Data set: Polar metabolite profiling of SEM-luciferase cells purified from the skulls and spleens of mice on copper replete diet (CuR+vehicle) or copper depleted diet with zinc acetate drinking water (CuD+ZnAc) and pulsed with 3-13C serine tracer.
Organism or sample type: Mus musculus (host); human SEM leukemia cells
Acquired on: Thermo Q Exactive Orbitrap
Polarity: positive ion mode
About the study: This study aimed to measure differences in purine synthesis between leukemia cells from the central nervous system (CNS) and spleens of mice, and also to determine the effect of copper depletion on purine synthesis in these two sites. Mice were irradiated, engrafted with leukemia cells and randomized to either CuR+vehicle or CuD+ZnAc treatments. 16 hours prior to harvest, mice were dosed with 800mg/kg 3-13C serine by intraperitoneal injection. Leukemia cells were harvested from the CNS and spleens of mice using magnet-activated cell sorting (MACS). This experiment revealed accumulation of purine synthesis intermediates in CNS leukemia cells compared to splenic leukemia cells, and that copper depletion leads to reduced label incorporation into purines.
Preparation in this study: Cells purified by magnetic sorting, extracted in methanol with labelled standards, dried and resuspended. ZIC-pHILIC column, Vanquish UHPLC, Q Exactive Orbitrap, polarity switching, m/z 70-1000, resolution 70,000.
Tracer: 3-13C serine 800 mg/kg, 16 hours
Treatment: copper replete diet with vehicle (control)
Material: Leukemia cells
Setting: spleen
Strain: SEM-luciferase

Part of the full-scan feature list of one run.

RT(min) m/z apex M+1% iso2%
6.65 126.054 1.3e5 - -
6.65 191.163 1.2e5 - -
6.67 156.101 1.7e5 - -
6.67 186.148 1.6e5 - -
6.67 359.237 1.3e5 - -
6.67 216.193 1.2e5 - -
6.69 147.022 4.9e5 - -
6.69 428.059 3.0e5 - -
6.69 313.132 2.4e5 - -
6.69 118.082 1.9e5 - -
6.69 178.158 1.3e5 - -
6.71 85.076 8.7e5 - -
6.71 87.091 4.9e5 - -
6.71 214.069 3.9e5 - -
6.71 277.080 3.1e5 - -
6.71 119.082 2.7e5 - -
6.71 244.074 2.6e5 - -
6.71 363.076 2.3e5 - -
6.71 188.034 2.2e5 - -
6.71 709.483 1.6e5 - -
6.71 250.172 1.4e5 - -
6.73 219.054 1.1e5 - -
6.75 185.055 3.0e5 - -
6.75 135.101 1.7e5 - -
6.76 172.066 3.1e5 - -
6.78 116.067 2.6e5 - -
6.80 203.066 7.8e5 - -
6.80 75.055 4.0e5 - -
6.80 344.074 2.5e5 - -
6.80 155.106 1.6e5 - -
6.80 222.109 1.4e5 - -
6.82 313.980 8.6e5 - -
6.82 428.360 6.6e5 28 -
6.82 229.195 5.7e5 - -
6.82 293.004 4.6e5 - -
6.82 162.076 3.9e5 - -
6.82 149.026 3.4e5 - -
6.82 246.175 2.8e5 - -
6.82 687.949 2.1e5 - -
6.82 174.127 1.4e5 - -
6.84 333.022 1.4e6 - -
6.84 204.085 8.1e5 - -
6.84 252.102 6.2e5 - -
6.84 431.359 4.9e5 - -
6.84 483.024 3.9e5 - -
6.84 832.082 3.5e5 - -
6.84 116.066 2.7e5 - -
6.84 298.991 2.3e5 - -
6.84 288.157 2.1e5 - -
6.84 254.102 2.0e5 - -
6.84 187.071 1.8e5 - -
6.84 370.149 1.7e5 - -
6.84 416.532 1.7e5 - -
6.84 380.318 1.6e5 - -
6.84 735.540 1.6e5 - -
6.84 156.065 1.4e5 - -
6.84 165.018 1.4e5 - -
6.84 168.048 1.3e5 - -
6.86 362.953 8.5e5 - -
6.86 140.081 7.2e5 - -
6.86 122.071 5.7e5 - -
6.86 151.097 5.0e5 - -
6.86 140.010 4.8e5 - -
6.86 203.102 4.3e5 - -
6.86 302.232 4.1e5 - -
6.86 186.075 3.8e5 - -
6.86 227.180 3.2e5 - -
6.86 113.071 3.0e5 - -
6.86 283.166 2.3e5 - -
6.86 255.201 2.2e5 - -
6.86 247.087 2.2e5 - -
6.86 206.101 2.1e5 - -
6.86 125.082 2.1e5 - -
6.86 150.127 1.7e5 - -
6.86 153.065 1.6e5 - -
6.86 308.058 1.6e5 - -
6.86 347.081 1.5e5 - -
6.88 165.087 5.1e5 - -
6.88 293.088 4.6e5 - -
6.88 296.994 3.8e5 - -
6.88 382.060 3.6e5 - -
6.88 229.953 3.3e5 - -
6.88 224.110 3.0e5 - -
6.88 209.152 2.6e5 - -
6.88 714.944 2.6e5 - -
6.88 211.945 2.5e5 - -
6.88 155.044 2.0e5 - -
6.88 301.987 2.0e5 - -
6.88 302.979 1.7e5 - -
6.88 461.181 1.6e5 - -
6.88 515.057 1.5e5 - -
6.88 260.178 1.5e5 - -
6.88 319.010 1.4e5 - -
6.88 210.183 1.4e5 - -
6.88 216.084 1.4e5 - -
6.90 362.104 5.1e5 - -
6.90 305.099 3.3e5 - -
6.90 321.990 3.1e5 - -
6.90 350.105 2.9e5 - -
6.90 366.097 1.9e5 - -
6.90 359.238 1.4e5 - -
6.92 285.004 5.8e5 - -
6.92 304.990 3.8e5 - -
6.92 609.974 3.2e5 - -
6.92 538.026 2.3e5 - -
6.92 156.138 2.0e5 - -
6.92 365.089 1.9e5 - -
6.92 213.014 1.9e5 - -
6.94 253.098 1.0e6 - -
6.94 291.012 7.7e5 - -
6.94 565.022 5.6e5 - -
6.94 636.970 4.7e5 - -
6.94 194.054 3.2e5 - -
6.94 98.096 2.7e5 - -
6.94 340.971 2.7e5 - -
6.94 640.976 1.9e5 - -
6.94 150.026 1.8e5 - -
6.94 768.522 1.8e5 - -
6.94 167.044 1.7e5 - -
6.94 844.407 1.6e5 - -
6.94 256.169 1.5e5 - -
6.94 650.434 1.5e5 - -
6.94 280.153 1.4e5 - -
6.94 144.101 1.3e5 - -
6.94 790.592 1.3e5 - -
6.96 209.001 8.7e5 - -
6.96 438.075 6.6e5 - -
6.96 272.992 3.1e5 - -
6.96 406.999 1.9e5 - -
6.96 306.118 1.7e5 - -
6.96 247.038 1.6e5 - -
6.96 135.101 1.5e5 - -
6.96 224.974 1.5e5 - -
6.96 155.010 1.5e5 - -
6.96 280.092 1.4e5 - -
6.98 247.073 2.7e5 - -
6.98 366.121 2.7e5 - -
6.98 211.017 2.2e5 - -
6.98 101.107 2.1e5 - -
6.98 813.587 1.3e5 - -
6.99 73.076 7.4e5 - -
6.99 401.092 3.1e5 - -
6.99 168.065 1.9e5 - -
6.99 126.054 1.3e5 - -
7.01 182.164 5.3e5 - -
7.01 138.054 3.7e5 - -
7.01 227.209 3.0e5 - -
7.01 136.021 2.3e5 - -
7.01 192.040 2.1e5 - -
7.01 96.080 1.6e5 - -
7.01 158.117 1.3e5 - -
7.01 118.081 1.3e5 - -
7.03 406.110 1.2e6 18 -
7.03 296.120 1.1e6 - -
7.03 181.008 8.0e5 - -
7.03 384.130 6.0e5 - -
7.03 164.066 4.9e5 - -
7.03 361.191 3.9e5 - -
7.03 123.040 3.6e5 - -
7.03 198.148 3.2e5 - -
7.03 168.157 1.9e5 - -
7.03 353.308 1.8e5 - -
7.03 251.982 1.7e5 - -
7.03 144.157 1.6e5 - -
7.03 424.341 1.5e5 - -
7.03 263.124 1.4e5 - -
7.03 813.652 1.4e5 - -
7.03 744.521 1.3e5 - -
7.03 214.226 1.3e5 - -
7.05 271.035 3.6e5 - -
7.05 231.045 2.4e5 - -
7.05 442.178 2.1e5 - -
7.05 422.084 2.0e5 - -
7.05 242.170 1.9e5 - -
7.05 489.332 1.6e5 - -
7.05 156.101 1.6e5 - -
7.05 165.050 1.5e5 - -
7.05 200.127 1.2e5 - -
7.05 244.148 1.1e5 - -
7.09 156.138 1.6e5 - -
7.09 203.061 1.5e5 - -
7.09 294.106 1.4e5 - -
7.11 328.096 1.5e5 - -
7.13 255.003 1.5e5 - -
7.15 112.095 1.4e5 - -
7.21 101.071 8.0e5 - -
7.21 382.059 6.9e5 - -
7.21 332.025 6.3e5 - -
7.21 354.067 5.2e5 - -
7.21 400.067 2.3e5 - -
7.21 180.101 1.8e5 - -
7.21 166.097 1.6e5 - -
7.21 186.148 1.4e5 - -
7.23 300.066 6.4e5 - -
7.23 327.973 4.8e5 - -
7.23 291.003 4.4e5 - -
7.23 329.970 1.8e5 - -
7.24 259.043 7.3e5 - -
7.24 332.969 3.6e5 - -
7.24 334.020 1.9e5 - -
